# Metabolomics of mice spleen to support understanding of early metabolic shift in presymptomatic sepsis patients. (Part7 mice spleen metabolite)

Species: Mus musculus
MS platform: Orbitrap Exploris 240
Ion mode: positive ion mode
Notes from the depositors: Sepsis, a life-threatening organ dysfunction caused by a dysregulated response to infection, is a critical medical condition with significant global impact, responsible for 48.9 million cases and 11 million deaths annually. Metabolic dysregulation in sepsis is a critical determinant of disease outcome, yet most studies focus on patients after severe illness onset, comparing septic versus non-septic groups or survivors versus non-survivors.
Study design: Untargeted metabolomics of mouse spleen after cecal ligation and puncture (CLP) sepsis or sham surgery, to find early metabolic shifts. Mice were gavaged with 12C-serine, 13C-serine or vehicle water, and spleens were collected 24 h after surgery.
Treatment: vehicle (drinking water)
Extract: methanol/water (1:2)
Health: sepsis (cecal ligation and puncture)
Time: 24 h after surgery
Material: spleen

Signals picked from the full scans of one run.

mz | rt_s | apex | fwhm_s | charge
405.271 | 360 | 2.2e6 | 2 | -
689.027 | 360 | 1.3e6 | 3 | 3
332.218 | 360 | 8.3e5 | 3 | 1
504.294 | 360 | 6.4e5 | 3 | -
483.256 | 360 | 6.4e5 | 3 | -
654.351 | 360 | 4.6e5 | 3 | 2
670.320 | 360 | 3.9e5 | 3 | 1
71.485 | 360 | 3.4e5 | 3 | -
782.428 | 360 | 2.8e5 | 3 | -
362.164 | 360 | 1.3e6 | 3 | 2
507.269 | 360 | 1.1e6 | 3 | 2
255.132 | 360 | 1.1e6 | 3 | -
256.175 | 360 | 6.9e5 | 3 | -
215.139 | 360 | 6.2e5 | 3 | -
458.746 | 360 | 6.1e5 | 3 | -
645.394 | 360 | 5.4e5 | 3 | -
120.065 | 360 | 4.7e5 | 3 | -
133.086 | 360 | 4.7e5 | 3 | -
457.240 | 360 | 3.5e5 | 3 | -
405.680 | 360 | 3.0e5 | 3 | -
415.219 | 360 | 3.0e5 | 3 | -
219.134 | 361 | 2.4e6 | 3 | -
274.212 | 361 | 1.3e6 | 3 | -
269.111 | 361 | 1.3e6 | 3 | -
229.118 | 361 | 1.2e6 | 3 | -
201.123 | 361 | 8.0e5 | 3 | -
646.715 | 361 | 7.2e5 | 3 | 3
595.016 | 361 | 5.3e5 | 2 | 3
269.096 | 361 | 5.1e5 | 3 | -
371.266 | 361 | 3.9e5 | 3 | -
509.789 | 361 | 3.8e5 | 3 | -
359.229 | 361 | 3.4e5 | 3 | -
685.866 | 361 | 3.3e5 | 3 | -
685.615 | 361 | 3.3e5 | 3 | -
347.054 | 361 | 3.0e5 | 3 | -
694.734 | 362 | 2.5e6 | 3 | 3
302.207 | 362 | 1.2e6 | 3 | 1
708.404 | 362 | 1.1e6 | 3 | 1
334.140 | 362 | 8.5e5 | 3 | -
304.187 | 362 | 6.7e5 | 3 | -
